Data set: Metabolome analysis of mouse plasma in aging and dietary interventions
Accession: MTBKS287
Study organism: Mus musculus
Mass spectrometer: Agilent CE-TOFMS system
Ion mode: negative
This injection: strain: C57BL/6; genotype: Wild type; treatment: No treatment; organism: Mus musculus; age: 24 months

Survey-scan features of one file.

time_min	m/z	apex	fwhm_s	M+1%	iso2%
2.24	61.714	1.5e3	4	-	-
2.26	72.997	1.4e3	4	-	-
2.28	60.121	8.7e3	7	-	-
2.31	120.173	7.2e3	4	-	-
2.32	60.727	3.0e3	7	-	-
2.33	119.746	9.4e3	7	-	-
2.33	92.369	2.6e3	3	-	-
2.34	682.022	1.5e3	33	-	-
2.36	92.660	1.4e3	3	-	-
2.37	60.708	3.0e3	5	-	-
2.37	106.025	1.9e3	4	-	-
2.37	61.691	1.5e3	7	-	-
2.37	61.856	1.5e3	6	-	-
2.39	59.913	7.7e3	5	-	-
2.40	58.753	4.0e3	5	-	-
2.40	120.933	2.3e3	5	-	-
2.42	61.090	3.0e3	5	-	-
2.42	61.335	2.0e3	6	-	-
2.42	61.897	1.4e3	6	-	-
2.44	120.173	7.5e3	9	-	-
2.44	121.342	2.0e3	7	-	-
2.44	61.591	1.7e3	5	-	-
2.46	58.731	3.9e3	3	-	-
2.46	144.996	2.5e3	129	-	-
2.46	194.989	2.4e3	24	-	-
2.47	58.758	4.1e3	8	-	-
2.47	60.681	3.3e3	9	-	-
2.47	121.176	2.4e3	5	-	-
2.48	60.365	4.5e3	4	-	-
2.48	92.515	1.9e3	4	-	-
2.48	121.598	1.6e3	6	-	-
2.48	72.993	1.5e3	18	-	-
2.48	61.774	1.4e3	5	-	-
2.49	106.021	2.1e3	7	-	-
2.50	123.989	2.1e3	8	-	-
2.50	118.603	1.8e3	6	-	-
2.50	118.907	1.7e3	5	-	-
2.52	92.341	3.1e3	4	-	-
2.52	92.403	2.6e3	7	-	-
2.52	61.390	1.8e3	10	-	-
